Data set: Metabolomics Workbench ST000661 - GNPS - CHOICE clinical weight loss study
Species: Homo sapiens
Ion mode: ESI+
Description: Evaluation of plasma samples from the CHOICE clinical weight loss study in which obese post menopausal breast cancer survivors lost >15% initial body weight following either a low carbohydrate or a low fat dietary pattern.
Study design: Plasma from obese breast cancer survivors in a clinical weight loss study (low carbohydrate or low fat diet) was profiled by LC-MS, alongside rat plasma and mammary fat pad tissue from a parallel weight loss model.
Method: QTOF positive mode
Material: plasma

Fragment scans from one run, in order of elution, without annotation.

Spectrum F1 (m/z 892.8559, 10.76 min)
big peaks, >50%: m/z 577.5161 / 605.5480 / 579.5322
mid-size peaks, 10-50%: m/z 593.5477 / 619.5637 / 551.5021 / 592.5347
small peaks, <10%: m/z 591.5359 / 578.5223 / 265.2516

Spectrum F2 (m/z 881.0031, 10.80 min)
big peaks, >50%: m/z 607.5575 / 579.5266 / 606.5532 / 581.5405 / 578.5220 / 580.5369
mid-size peaks, 10-50%: m/z 577.5180 / 605.5494
small peaks, <10%: m/z 551.5023 / 878.0215

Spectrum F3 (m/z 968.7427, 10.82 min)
big peaks, >50%: m/z 968.7491
mid-size peaks, 10-50%: m/z 883.7715 / 910.7900
small peaks, <10%: m/z 671.5855 / 599.5029 / 669.5891 / 627.5226 / 591.5388 / 601.5288 / 905.4153

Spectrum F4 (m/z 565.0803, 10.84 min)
big peaks, >50%: m/z 371.0549
mid-size peaks, 10-50%: m/z 195.0357 / 329.0049
small peaks, <10%: m/z 565.0834 / 310.9977 / 268.9496 / 116.9692 / 159.0152 / 353.0445 / 237.0826

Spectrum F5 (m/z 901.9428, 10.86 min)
big peaks, >50%: m/z 602.5242 / 604.5347
mid-size peaks, 10-50%: m/z 601.5224 / 603.5324 / 884.7646 / 600.4971 / 628.5356 / 875.7880
small peaks, <10%: m/z 578.5175 / 884.8610

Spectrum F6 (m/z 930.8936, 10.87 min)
big peaks, >50%: m/z 631.5645 / 633.5800 / 601.5177
mid-size peaks, 10-50%: m/z 629.5477 / 603.5339 / 657.5789 / 605.5472 / 913.8164 / 575.5000
small peaks, <10%: m/z 577.5192

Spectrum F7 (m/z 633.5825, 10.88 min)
big peaks, >50%: m/z 633.5783
small peaks, <10%: m/z 264.2710 / 369.3467 / 301.3337 / 265.0060 / 147.1160 / 265.2736

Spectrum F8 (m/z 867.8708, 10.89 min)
big peaks, >50%: m/z 580.5357 / 579.5320
small peaks, <10%: m/z 581.5493 / 578.6988 / 865.0631 / 253.2524 / 581.7553 / 581.9252 / 577.6971 / 254.2552

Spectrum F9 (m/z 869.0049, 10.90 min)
big peaks, >50%: m/z 581.5393 / 580.5366
mid-size peaks, 10-50%: m/z 579.5332
small peaks, <10%: m/z 866.0587 / 253.2519 / 578.7027 / 254.2554 / 579.7026

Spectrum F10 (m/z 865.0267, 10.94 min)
big peaks, >50%: m/z 565.5442 / 591.5604 / 564.5450 / 590.5579
mid-size peaks, 10-50%: m/z 563.5367 / 577.5175 / 589.5546 / 566.5570 / 567.5679 / 847.8013

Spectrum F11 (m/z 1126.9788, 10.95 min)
big peaks, >50%: m/z 1126.9890
mid-size peaks, 10-50%: m/z 853.7228 / 827.7101
small peaks, <10%: m/z 829.7286 / 577.5150 / 575.5030 / 1109.9712 / 601.5154 / 549.4844 / 599.5010

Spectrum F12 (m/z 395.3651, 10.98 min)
big peaks, >50%: m/z 201.0445
mid-size peaks, 10-50%: m/z 395.3677 / 98.9463 / 140.9823
small peaks, <10%: m/z 268.1650 / 199.1475 / 335.0484 / 159.1220 / 189.1673 / 121.1029

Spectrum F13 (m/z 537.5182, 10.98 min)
big peaks, >50%: m/z 537.5254
small peaks, <10%: m/z 169.0793 / 71.0892

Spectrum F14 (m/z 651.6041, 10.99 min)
big peaks, >50%: m/z 651.6022
mid-size peaks, 10-50%: m/z 369.3549 / 591.3723 / 363.3287
small peaks, <10%: m/z 260.0944 / 195.0364 / 175.1490 / 81.0703

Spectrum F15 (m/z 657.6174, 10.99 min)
big peaks, >50%: m/z 657.6117
mid-size peaks, 10-50%: m/z 289.2729
small peaks, <10%: m/z 592.3706 / 369.3509 / 163.1508 / 310.0509 / 97.1042 / 243.2108

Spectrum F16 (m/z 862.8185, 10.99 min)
big peaks, >50%: m/z 589.5511 / 862.8133 / 565.5566
mid-size peaks, 10-50%: m/z 563.5386 / 575.4983 / 561.5248 / 577.5204 / 603.5407
small peaks, <10%: m/z 563.4908 / 845.7853

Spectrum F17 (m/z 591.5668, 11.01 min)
big peaks, >50%: m/z 591.5701
small peaks, <10%: m/z 195.0352 / 85.1030 / 71.0870 / 57.0387

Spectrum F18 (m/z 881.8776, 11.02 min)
big peaks, >50%: m/z 580.5378 / 608.5679 / 579.5336
mid-size peaks, 10-50%: m/z 607.5635
small peaks, <10%: m/z 552.5065 / 594.5522 / 551.5031 / 593.5478 / 879.0225 / 636.5993

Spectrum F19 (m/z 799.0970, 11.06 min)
big peaks, >50%: m/z 411.0457 / 217.0180
mid-size peaks, 10-50%: m/z 605.0741 / 799.0983 / 587.0491
small peaks, <10%: m/z 393.0315 / 413.2786 / 587.1085 / 413.6587 / 393.0556

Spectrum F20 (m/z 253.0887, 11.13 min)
big peaks, >50%: m/z 195.0360 / 116.9689
mid-size peaks, 10-50%: m/z 59.0645
small peaks, <10%: m/z 253.0900 / 134.9785 / 114.9541 / 88.9379 / 197.1173 / 152.9879 / 59.0879

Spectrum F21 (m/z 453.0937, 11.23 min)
big peaks, >50%: m/z 259.0641
mid-size peaks, 10-50%: m/z 217.0169 / 453.0917
small peaks, <10%: m/z 350.8665

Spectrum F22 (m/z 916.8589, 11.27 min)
big peaks, >50%: m/z 916.8596
mid-size peaks, 10-50%: m/z 619.5908 / 899.8553 / 643.6058
small peaks, <10%: m/z 617.5815 / 913.8251 / 851.5217 / 601.5129 / 821.4731 / 645.6304

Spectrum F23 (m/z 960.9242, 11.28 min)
big peaks, >50%: m/z 661.6109 / 687.6276 / 663.6277 / 575.5024 / 603.5338
mid-size peaks, 10-50%: m/z 659.5964 / 577.5168 / 689.6434
small peaks, <10%: m/z 943.8740 / 925.7809

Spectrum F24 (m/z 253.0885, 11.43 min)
big peaks, >50%: m/z 195.0359 / 116.9687
mid-size peaks, 10-50%: m/z 59.0639 / 253.0892
small peaks, <10%: m/z 134.9797 / 88.9392 / 114.9526 / 152.9893 / 193.0051

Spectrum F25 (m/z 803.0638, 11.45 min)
big peaks, >50%: m/z 393.0343
mid-size peaks, 10-50%: m/z 803.0717 / 609.0439
small peaks, <10%: m/z 433.0156 / 217.0164 / 184.0700 / 772.8674 / 758.9503 / 684.9374 / 377.0701

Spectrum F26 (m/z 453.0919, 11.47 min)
big peaks, >50%: m/z 259.0640
mid-size peaks, 10-50%: m/z 217.0173 / 453.0899
small peaks, <10%: m/z 258.2498

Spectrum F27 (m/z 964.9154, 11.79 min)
big peaks, >50%: m/z 964.9268
mid-size peaks, 10-50%: m/z 691.6576 / 663.6271 / 579.5352
small peaks, <10%: m/z 551.5028 / 607.5651 / 879.7474 / 635.5887 / 719.6870 / 946.8155

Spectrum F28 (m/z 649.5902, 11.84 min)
big peaks, >50%: m/z 649.5896
small peaks, <10%: m/z 259.0621 / 397.3229 / 454.9942 / 455.0096 / 413.2665 / 367.3440

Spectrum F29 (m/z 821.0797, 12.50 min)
big peaks, >50%: m/z 626.9953 / 433.0270 / 609.0462 / 803.0671 / 393.0345
mid-size peaks, 10-50%: m/z 238.9989 / 627.0515 / 821.0781 / 450.9773
small peaks, <10%: m/z 217.0176

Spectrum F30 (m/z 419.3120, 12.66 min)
big peaks, >50%: m/z 314.9890 / 149.0226 / 299.0106 / 195.0365
mid-size peaks, 10-50%: m/z 217.0177 / 419.3098 / 359.0230 / 225.1102 / 238.9961 / 116.9699

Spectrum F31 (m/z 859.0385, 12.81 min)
big peaks, >50%: m/z 665.0041
mid-size peaks, 10-50%: m/z 859.0309 / 448.9934

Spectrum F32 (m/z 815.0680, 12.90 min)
big peaks, >50%: m/z 603.0285 / 621.0390 / 797.0585 / 427.0110
mid-size peaks, 10-50%: m/z 815.0687
small peaks, <10%: m/z 324.9058 / 445.0225 / 232.9845 / 500.9260 / 340.9022

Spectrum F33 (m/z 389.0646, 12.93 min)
big peaks, >50%: m/z 195.0360
mid-size peaks, 10-50%: m/z 371.0540 / 116.9686 / 389.0646
small peaks, <10%: m/z 134.9783 / 329.0069 / 152.9883

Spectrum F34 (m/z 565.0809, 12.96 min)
big peaks, >50%: m/z 371.0545
mid-size peaks, 10-50%: m/z 195.0360 / 329.0076
small peaks, <10%: m/z 565.0820 / 310.9970 / 116.9684 / 268.9495 / 353.0448 / 295.0026

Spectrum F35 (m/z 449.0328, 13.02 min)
big peaks, >50%: m/z 449.0270
mid-size peaks, 10-50%: m/z 255.0017 / 116.9708 / 330.9403 / 431.0179 / 431.0442
small peaks, <10%: m/z 273.0100 / 372.9793 / 262.8264 / 244.8200

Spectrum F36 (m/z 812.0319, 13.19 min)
big peaks, >50%: m/z 618.0046
mid-size peaks, 10-50%: m/z 812.0330 / 441.9858
small peaks, <10%: m/z 515.9006 / 575.9630 / 531.8926

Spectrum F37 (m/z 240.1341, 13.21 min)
big peaks, >50%: m/z 240.1360 / 127.0881
mid-size peaks, 10-50%: m/z 85.0425 / 195.0385 / 116.9678 / 158.0150 / 198.0851
small peaks, <10%: m/z 180.9784 / 84.0862 / 98.9772

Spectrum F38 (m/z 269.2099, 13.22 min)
big peaks, >50%: m/z 250.9927 / 196.9639 / 223.9769 / 251.2028 / 232.9910
mid-size peaks, 10-50%: m/z 59.0638 / 148.8964 / 91.0603 / 156.1024 / 151.1096

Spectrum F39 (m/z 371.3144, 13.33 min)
big peaks, >50%: m/z 195.0359 / 116.9685
mid-size peaks, 10-50%: m/z 329.0067 / 310.9966 / 268.9496
small peaks, <10%: m/z 353.0429 / 184.8551 / 134.9790 / 295.0009 / 118.9841

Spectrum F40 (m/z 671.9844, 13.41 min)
big peaks, >50%: m/z 441.9864 / 618.0041 / 636.0132
mid-size peaks, 10-50%: m/z 671.9923 / 477.9648 / 339.8819
small peaks, <10%: m/z 195.0354

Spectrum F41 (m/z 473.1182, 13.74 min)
big peaks, >50%: m/z 195.0358 / 279.0928
mid-size peaks, 10-50%: m/z 390.9839 / 237.0844 / 473.1153
small peaks, <10%: m/z 116.9694 / 413.0336 / 390.9700
